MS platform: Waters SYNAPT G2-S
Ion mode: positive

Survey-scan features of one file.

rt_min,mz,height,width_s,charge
4.54,269.104,9.4e2,36,-
4.54,435.123,8.0e2,33,-
4.54,219.101,5.4e2,61,-
4.54,149.906,3.4e2,40,-
4.62,137.060,1.7e3,25,-
4.62,125.986,1.6e3,300,-
4.62,233.153,1.6e3,16,-
4.62,273.112,8.0e2,28,-
4.62,316.158,4.5e2,48,-
4.68,253.195,1.9e3,25,-
4.68,317.210,1.7e3,16,-
4.68,387.160,1.1e3,20,-
4.68,110.009,6.0e2,109,-
4.68,237.934,5.1e2,101,-
4.68,307.861,4.5e2,51,-
4.76,229.122,1.2e3,16,-
4.76,114.971,8.3e2,181,-
4.76,205.122,8.0e2,32,-
4.76,155.085,5.2e2,48,-
4.76,273.106,4.0e2,36,-
4.76,259.094,3.8e2,31,-
4.82,457.202,1.8e3,36,-
4.82,229.141,1.8e3,16,-
4.82,158.961,1.0e3,157,-
4.82,191.938,9.4e2,40,-
4.82,223.169,7.8e2,36,-
4.82,214.917,7.1e2,51,-
4.82,192.948,6.7e2,144,-
4.82,181.933,6.3e2,84,-
4.82,537.234,6.1e2,16,-
4.82,193.916,4.4e2,165,-
4.87,229.086,1.8e3,12,-
4.87,121.065,1.5e3,12,-
4.87,126.971,1.5e3,204,-
4.87,218.928,1.5e3,152,-
4.87,317.120,4.9e2,41,-
4.87,288.921,3.2e2,51,-
4.95,486.231,1.1e3,23,1
4.95,223.906,8.9e2,101,-
4.95,144.992,8.6e2,137,-
4.95,191.143,6.7e2,39,-
4.95,184.885,6.0e2,56,-
4.95,145.929,4.5e2,76,-
4.95,192.923,4.2e2,59,-
4.95,179.064,3.7e2,76,-
4.95,193.131,3.6e2,67,-
4.95,232.985,2.8e2,64,-
4.95,287.915,2.7e2,40,-
4.95,273.165,2.6e2,33,-
4.95,220.934,2.5e2,28,-
4.95,280.096,2.3e2,31,-
4.95,230.890,2.1e2,48,-
5.01,247.099,1.6e3,31,-
5.01,236.938,1.2e3,132,-
5.01,245.894,9.7e2,129,-
5.01,151.112,9.5e2,16,-
5.01,116.951,4.1e2,61,-
5.01,179.107,3.4e2,33,-
5.01,133.912,2.3e2,44,-
5.09,305.185,1.5e3,31,-
5.09,247.132,1.5e3,33,-
5.09,298.048,1.2e3,21,-
5.09,112.956,9.7e2,214,-
5.09,171.149,8.3e2,197,-
5.09,203.069,7.6e2,31,-
5.09,400.158,4.5e2,16,-
5.09,117.959,4.5e2,149,-
5.09,282.220,4.2e2,137,-
5.09,453.177,2.6e2,28,-
5.09,168.102,2.5e2,28,-
5.09,177.957,2.2e2,31,-
5.15,208.943,9.7e2,201,-
5.15,209.939,7.6e2,97,-
5.15,181.086,6.3e2,28,-
5.15,269.909,3.9e2,43,-
5.15,135.992,3.6e2,67,-
5.15,213.922,3.1e2,41,-
5.15,279.863,2.7e2,28,-
5.15,102.954,2.6e2,44,-
5.15,285.882,2.4e2,20,-
5.15,101.964,1.8e2,48,-
5.22,151.922,1.5e3,165,-
5.22,130.966,1.1e3,156,-
5.22,117.935,1.1e3,129,-
5.22,370.221,9.7e2,41,-
5.22,145.106,5.4e2,36,-
5.22,286.920,5.2e2,77,-
5.22,467.187,5.0e2,15,-
5.22,177.055,3.9e2,48,-
5.22,303.121,2.5e2,39,-
5.22,313.881,2.0e2,20,-
5.22,188.937,1.9e2,24,-
5.28,250.899,8.5e2,84,-
5.28,285.073,5.2e2,20,-
5.28,185.096,5.1e2,24,-
5.28,263.089,4.1e2,48,-
5.28,247.894,3.8e2,43,-
5.28,311.126,3.0e2,24,-
5.28,273.093,2.8e2,31,-
5.28,357.842,2.8e2,36,-
5.28,227.884,2.5e2,51,-
5.28,425.148,2.2e2,39,-
5.34,159.956,8.9e2,213,-
5.34,318.225,8.7e2,23,-
5.34,297.168,6.6e2,41,-
5.34,179.917,5.5e2,96,-
5.34,345.176,4.2e2,33,-
5.34,307.857,4.0e2,36,-
5.34,123.044,2.3e2,49,-
5.42,301.078,1.1e3,20,-
5.42,239.059,9.0e2,33,-
5.42,209.928,8.6e2,64,-
5.42,303.074,4.9e2,81,-
5.42,214.916,4.8e2,44,-
5.42,291.155,2.2e2,20,-
5.42,309.132,2.2e2,24,-
5.47,223.094,1.8e3,33,-
5.47,142.966,8.8e2,149,-
5.47,124.956,5.8e2,51,-
5.47,309.179,5.3e2,25,-
5.47,331.208,4.7e2,28,-
5.47,196.913,3.9e2,44,-
5.47,191.932,2.8e2,44,-
5.55,267.055,1.3e3,16,-
5.55,141.959,1.3e3,231,-
5.55,363.104,1.2e3,45,-
5.55,109.065,3.1e2,48,-
5.55,549.227,3.0e2,23,-
5.61,425.140,1.8e3,25,-
5.61,147.044,1.4e3,20,-
5.61,295.166,1.4e3,16,-
5.61,405.113,1.4e3,28,-
5.61,130.967,7.1e2,37,-
5.61,203.066,6.7e2,23,-
5.69,407.129,1.5e3,23,-
5.69,247.096,9.2e2,20,-
5.69,345.184,7.4e2,28,-
5.69,166.085,7.0e2,37,-
5.75,486.232,1.7e3,20,-
5.75,145.929,3.0e2,16,-
5.81,103.955,4.7e2,33,-
5.89,149.060,1.6e3,20,-
5.89,447.126,7.6e2,32,-
5.94,165.070,1.9e3,69,-
5.94,169.101,1.9e3,69,-
5.94,171.117,1.9e3,42,-
5.94,175.111,1.9e3,71,-
5.94,205.087,1.2e3,29,-
5.94,317.120,6.1e2,28,-
5.94,207.111,5.1e2,25,-
6.03,464.159,1.9e3,17,-
6.03,247.132,1.8e3,25,-
6.03,225.109,1.6e3,22,-
6.03,281.135,1.4e3,42,-
6.03,327.163,9.7e2,24,-
6.03,236.167,9.4e2,36,-
6.03,239.089,9.0e2,25,-
6.03,488.246,7.5e2,24,-
6.03,361.147,6.5e2,20,-
6.03,223.131,5.8e2,28,-
6.03,337.161,5.4e2,32,-
6.08,221.153,1.8e3,66,-
6.08,245.116,1.3e3,25,-
6.08,495.218,1.1e3,29,-
6.08,665.292,7.3e2,25,-
6.16,145.064,1.7e3,25,-
6.16,135.080,1.5e3,53,-
6.16,433.146,9.8e2,37,-
6.16,121.065,9.5e2,29,-
6.16,175.075,9.0e2,29,-
6.16,159.080,7.3e2,15,-
6.22,219.137,1.4e3,83,-
6.22,259.095,1.1e3,57,-
6.22,311.144,1.1e3,34,-
6.22,217.031,6.2e2,32,-
6.28,447.159,1.9e3,25,-
6.28,205.158,1.5e3,46,-
6.28,303.156,1.2e3,33,-
6.28,467.186,8.9e2,37,-
6.36,109.101,1.7e3,71,-
6.36,281.172,1.6e3,29,-
6.36,283.151,1.5e3,25,-
6.36,233.078,9.8e2,24,-
6.42,151.112,1.7e3,44,-
6.42,217.122,1.1e3,54,-
6.42,137.060,1.1e3,61,-
6.42,189.127,1.0e3,41,-
6.42,273.184,7.7e2,58,-
6.51,247.168,1.8e3,53,-
6.51,349.198,1.7e3,46,-
6.51,381.190,1.7e3,22,-
6.51,130.050,1.6e3,54,-
6.51,363.178,1.3e3,29,-
6.51,177.127,1.2e3,78,-
6.51,205.122,1.2e3,74,-
6.51,195.137,1.1e3,66,-
6.51,163.112,9.1e2,36,-
6.57,427.192,1.5e3,53,-
6.57,249.147,1.4e3,33,-
6.57,319.241,1.2e3,29,-
